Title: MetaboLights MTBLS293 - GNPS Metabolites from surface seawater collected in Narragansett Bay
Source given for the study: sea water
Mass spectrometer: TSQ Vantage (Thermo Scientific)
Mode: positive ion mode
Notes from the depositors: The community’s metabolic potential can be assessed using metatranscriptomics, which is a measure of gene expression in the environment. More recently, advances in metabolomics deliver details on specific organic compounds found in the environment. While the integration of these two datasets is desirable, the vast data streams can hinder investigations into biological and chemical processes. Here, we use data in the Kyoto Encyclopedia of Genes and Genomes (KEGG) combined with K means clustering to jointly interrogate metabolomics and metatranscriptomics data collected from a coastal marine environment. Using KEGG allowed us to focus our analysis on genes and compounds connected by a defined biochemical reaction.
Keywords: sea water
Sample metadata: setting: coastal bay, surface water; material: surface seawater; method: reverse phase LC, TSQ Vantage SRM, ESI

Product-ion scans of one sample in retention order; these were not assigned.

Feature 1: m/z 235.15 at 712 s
ions <- data.frame(productMz = c(72.8971, 100.9012, 123.0975, 128.9548, 149.0830, 161.1561, 175.1880, 179.0507, 188.9563, 193.0797, 193.8679, 199.1792, 212.1719, 214.0902, 217.0165, 217.8912, 223.0263),
  intensity = c(6.2, 73.9, 3.9, 4.0, 4.2, 3.4, 6.3, 100.0, 8.5, 4.3, 94.4, 4.6, 3.8, 4.7, 53.4, 8.6, 8.3))

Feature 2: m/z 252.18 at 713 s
ions <- data.frame(productMz = c(97.9557, 117.9720, 144.0616, 153.2001, 154.0515, 177.0005, 181.1767, 190.2054, 193.0636, 206.2247, 207.0639, 207.8762, 209.2539, 210.9946, 216.0527, 231.0535, 233.9696, 235.0318, 236.1297, 240.7317),
  intensity = c(2.1, 7.3, 4.0, 4.8, 2.1, 3.4, 10.8, 3.6, 12.6, 4.5, 32.3, 3.2, 2.3, 28.4, 10.8, 14.3, 46.0, 100.0, 19.9, 6.9))

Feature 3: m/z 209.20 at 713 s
ions <- data.frame(productMz = c(106.9195, 127.0017, 130.8910, 147.0872, 148.9388, 152.9380, 162.9736, 164.8627, 168.0702, 173.1422, 181.0984, 191.0133, 192.9331),
  intensity = c(3.4, 100.0, 2.9, 3.7, 2.4, 3.5, 4.3, 6.1, 15.9, 4.0, 5.9, 45.9, 3.2))

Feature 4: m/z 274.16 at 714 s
ions <- data.frame(productMz = c(168.1619, 177.1076, 196.0750, 216.0180, 225.1175, 226.2352, 229.0666, 232.9676, 239.0753, 251.0076, 255.8778, 256.9462),
  intensity = c(5.2, 6.2, 6.0, 2.6, 2.8, 4.3, 12.9, 11.8, 17.9, 5.4, 15.5, 100.0))

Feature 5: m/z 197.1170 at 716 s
ions <- data.frame(productMz = c(107.0471, 132.9801, 135.0033, 161.0393, 179.0643),
  intensity = c(3.8, 3.2, 57.6, 13.7, 100.0))

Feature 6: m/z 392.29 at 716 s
ions <- data.frame(productMz = c(148.9074, 149.9716, 166.9794, 167.9883, 195.0874, 229.2671, 244.1009, 259.1233, 262.0480, 278.9861, 279.8733, 304.7421, 329.1714, 350.8314, 374.0244, 374.7699),
  intensity = c(100.0, 39.8, 18.1, 10.7, 3.6, 2.2, 2.8, 3.5, 3.0, 15.8, 18.2, 3.0, 2.7, 2.6, 5.9, 8.3))

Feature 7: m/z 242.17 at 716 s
ions <- data.frame(productMz = c(76.9545, 134.0125, 156.9502, 165.9700, 172.1677, 180.1071, 184.1220, 187.9769, 192.8455, 196.0907, 197.0502, 198.1187, 198.8640, 200.1671, 200.9366, 206.0592, 214.1151, 214.8457, 224.0867, 224.9338, 225.9714, 228.1964),
  intensity = c(6.2, 16.8, 20.8, 25.3, 9.8, 10.5, 7.7, 38.7, 18.3, 66.8, 32.8, 20.4, 11.0, 24.0, 64.0, 24.5, 61.3, 17.5, 100.0, 38.9, 24.5, 9.4))

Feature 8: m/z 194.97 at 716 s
ions <- data.frame(productMz = c(58.0318, 89.0321, 133.0510, 134.9504, 137.9990, 152.9685, 153.9044, 163.0870, 174.0297, 176.9409),
  intensity = c(2.7, 4.8, 5.7, 11.3, 5.0, 3.4, 100.0, 3.1, 4.3, 14.5))

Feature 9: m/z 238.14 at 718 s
ions <- data.frame(productMz = c(79.9111, 126.1599, 132.0264, 135.9967, 139.9206, 148.9205, 150.0431, 155.9295, 157.1126, 160.9586, 168.1820, 173.8155, 179.1403, 188.2084, 192.0988, 193.0475, 196.0509, 196.9150, 201.7820, 216.8608, 219.9479, 220.8017),
  intensity = c(20.1, 13.0, 11.0, 13.4, 15.8, 18.2, 14.3, 40.5, 13.0, 16.9, 54.4, 17.7, 9.5, 13.5, 13.8, 74.6, 27.5, 79.5, 9.8, 9.8, 100.0, 51.4))

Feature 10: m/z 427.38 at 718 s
ions <- data.frame(productMz = c(128.9846, 141.1207, 195.2153, 251.9230, 253.2499, 268.9468, 282.1975, 282.8273, 287.0418, 301.3472, 315.2245, 334.9760, 345.1701, 365.2202, 375.2548, 381.1631, 381.9577, 391.1945, 391.9195, 402.3943, 409.1830, 410.0007),
  intensity = c(24.1, 10.0, 3.7, 4.3, 5.4, 100.0, 2.4, 3.1, 56.6, 6.0, 2.9, 6.8, 3.2, 4.3, 4.4, 9.1, 3.1, 9.3, 9.2, 5.4, 19.0, 9.7))

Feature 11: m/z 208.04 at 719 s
ions <- data.frame(productMz = c(70.9470, 104.0136, 136.9621, 148.9918, 161.9443, 162.8831, 165.9651, 166.9914, 184.9384, 187.1189, 189.1632, 189.9323, 191.1823, 199.0636),
  intensity = c(2.5, 2.7, 2.6, 46.5, 2.9, 2.2, 5.2, 100.0, 10.8, 12.3, 7.8, 28.3, 4.9, 35.7))

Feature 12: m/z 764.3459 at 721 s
ions <- data.frame(productMz = c(226.1668, 391.1979, 487.1974, 504.1243, 522.2624, 616.6329, 633.1613, 634.2161, 636.2386, 651.1901, 681.4511, 692.9312, 728.8196, 746.3198, 747.0950),
  intensity = c(7.5, 2.9, 11.2, 8.0, 3.0, 5.0, 100.0, 4.4, 5.7, 36.9, 5.1, 2.7, 11.3, 9.0, 22.7))
